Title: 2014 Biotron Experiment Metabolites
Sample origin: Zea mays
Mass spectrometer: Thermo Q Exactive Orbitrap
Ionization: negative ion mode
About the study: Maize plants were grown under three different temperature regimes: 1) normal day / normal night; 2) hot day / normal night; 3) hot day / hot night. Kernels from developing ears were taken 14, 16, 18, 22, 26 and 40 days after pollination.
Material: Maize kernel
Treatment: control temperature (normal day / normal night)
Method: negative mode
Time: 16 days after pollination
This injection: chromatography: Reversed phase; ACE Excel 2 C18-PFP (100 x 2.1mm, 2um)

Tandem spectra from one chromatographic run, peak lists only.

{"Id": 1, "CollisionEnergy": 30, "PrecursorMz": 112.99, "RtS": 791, "mz": [68.995,84.990], "i": [1.00,0.05]}

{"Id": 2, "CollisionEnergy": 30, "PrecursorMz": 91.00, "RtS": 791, "mz": [52.479,54.291,56.560], "i": [0.90,1.00,1.00]}

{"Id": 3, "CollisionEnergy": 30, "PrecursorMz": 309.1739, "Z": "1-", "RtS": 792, "mz": [79.957,96.960,104.954,291.198,309.174], "i": [0.01,0.10,0.01,0.01,1.00]}

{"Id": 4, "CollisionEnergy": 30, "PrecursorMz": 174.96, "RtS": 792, "mz": [118.966,146.961,174.956], "i": [0.10,1.00,0.10]}

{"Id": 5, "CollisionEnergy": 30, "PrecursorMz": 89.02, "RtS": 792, "mz": [54.396,59.013,59.267,71.013,89.024], "i": [0.02,0.12,0.02,0.04,1.00]}

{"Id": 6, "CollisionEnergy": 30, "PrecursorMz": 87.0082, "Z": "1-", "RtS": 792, "mz": [63.391,66.120,74.768,83.629,87.008], "i": [0.05,0.06,0.07,0.05,1.00]}

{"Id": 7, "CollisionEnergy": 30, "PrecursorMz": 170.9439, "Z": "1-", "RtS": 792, "mz": [102.956,127.076,145.828], "i": [1.00,0.13,0.05]}

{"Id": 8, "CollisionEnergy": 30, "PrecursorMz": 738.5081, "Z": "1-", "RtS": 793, "mz": [145.972,170.221,279.233,279.263,280.238,346.028,399.205,476.280,697.134], "i": [0.02,0.03,1.00,0.03,0.11,0.03,0.03,0.03,0.03]}

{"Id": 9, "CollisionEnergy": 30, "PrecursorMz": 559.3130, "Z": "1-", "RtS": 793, "mz": [181.226,253.095,277.218,279.232], "i": [0.09,0.12,1.00,0.19]}

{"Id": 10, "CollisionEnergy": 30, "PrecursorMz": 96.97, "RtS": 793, "mz": [78.958,96.969], "i": [1.00,0.18]}

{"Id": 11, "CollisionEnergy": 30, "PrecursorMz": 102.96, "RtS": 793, "mz": [51.190,58.724,59.013,61.249,63.794,74.961,87.890], "i": [0.21,0.21,1.00,0.25,0.20,0.52,0.27]}

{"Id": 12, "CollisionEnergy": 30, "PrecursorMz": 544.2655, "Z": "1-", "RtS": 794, "mz": [196.038,214.049,279.232,280.236,476.278], "i": [0.12,0.02,1.00,0.09,0.04]}

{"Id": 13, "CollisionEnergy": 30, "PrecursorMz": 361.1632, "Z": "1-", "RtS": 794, "mz": [51.909,99.992,138.968,192.116,193.159,194.163,198.871,236.107,249.186,250.188,280.862,293.177,315.156,315.254], "i": [0.03,0.03,0.03,0.06,1.00,0.07,0.03,0.05,0.56,0.04,0.04,0.44,0.07,0.16]}

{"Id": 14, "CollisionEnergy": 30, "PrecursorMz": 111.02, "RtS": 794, "mz": [59.013,67.018,80.964,111.019], "i": [1.00,0.05,0.03,0.22]}

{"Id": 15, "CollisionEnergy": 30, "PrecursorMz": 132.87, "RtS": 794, "mz": [50.963,59.946,68.995,71.013,96.969,112.986,115.004,132.868], "i": [0.02,0.02,0.08,0.10,0.02,0.03,0.17,1.00]}

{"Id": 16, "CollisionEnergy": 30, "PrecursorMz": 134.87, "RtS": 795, "mz": [115.020], "i": [1.00]}

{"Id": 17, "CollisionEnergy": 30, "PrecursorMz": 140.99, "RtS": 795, "mz": [60.390,72.992,78.292,99.056], "i": [0.22,1.00,0.18,0.42]}

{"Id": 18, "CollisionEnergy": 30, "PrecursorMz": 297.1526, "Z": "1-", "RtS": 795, "mz": [59.013,68.950,68.995,92.928,112.985,171.960,207.163,297.152], "i": [0.03,0.02,0.03,0.03,0.04,0.02,0.03,1.00]}

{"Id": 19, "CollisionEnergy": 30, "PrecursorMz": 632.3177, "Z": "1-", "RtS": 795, "mz": [112.986,279.233], "i": [1.00,0.06]}

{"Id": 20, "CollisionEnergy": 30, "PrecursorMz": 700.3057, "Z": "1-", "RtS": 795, "mz": [112.986,279.232], "i": [1.00,0.04]}

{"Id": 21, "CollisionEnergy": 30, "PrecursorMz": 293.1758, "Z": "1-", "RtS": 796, "mz": [99.008,112.985,136.089,192.116,193.159,194.163,205.196,220.147,221.155,224.093,236.104,249.186,250.190,293.178], "i": [0.03,0.03,0.07,0.15,1.00,0.06,0.03,0.03,0.05,0.03,0.06,0.50,0.04,0.28]}

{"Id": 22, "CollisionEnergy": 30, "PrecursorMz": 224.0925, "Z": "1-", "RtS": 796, "mz": [59.013,71.013,89.024,194.082,222.077,224.093], "i": [0.01,0.01,0.01,0.02,0.06,1.00]}

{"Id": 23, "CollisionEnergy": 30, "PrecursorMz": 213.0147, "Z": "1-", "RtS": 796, "mz": [153.917,168.989,197.991,213.015], "i": [0.05,0.07,1.00,0.42]}

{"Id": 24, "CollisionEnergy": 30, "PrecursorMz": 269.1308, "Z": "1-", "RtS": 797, "mz": [62.963,269.131], "i": [1.00,0.97]}

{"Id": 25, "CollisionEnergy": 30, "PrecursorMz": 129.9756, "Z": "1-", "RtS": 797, "mz": [61.988,87.045], "i": [1.00,0.04]}

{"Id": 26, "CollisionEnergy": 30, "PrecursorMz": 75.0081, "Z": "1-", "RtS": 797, "mz": [61.965,72.992,75.008], "i": [0.02,0.04,1.00]}

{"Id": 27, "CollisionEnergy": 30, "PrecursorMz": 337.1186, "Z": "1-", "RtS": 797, "mz": [62.963,112.985,149.019,224.092,269.131], "i": [0.20,0.07,0.06,0.07,1.00]}

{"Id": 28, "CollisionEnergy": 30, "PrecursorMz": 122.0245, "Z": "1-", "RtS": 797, "mz": [74.976,94.980,95.014,122.024], "i": [0.14,1.00,0.30,0.23]}

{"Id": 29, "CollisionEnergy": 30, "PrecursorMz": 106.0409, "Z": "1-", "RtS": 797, "mz": [65.014,106.041], "i": [0.43,1.00]}

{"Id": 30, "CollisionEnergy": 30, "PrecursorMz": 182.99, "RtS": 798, "mz": [68.995,112.985,113.989], "i": [0.25,1.00,0.03]}
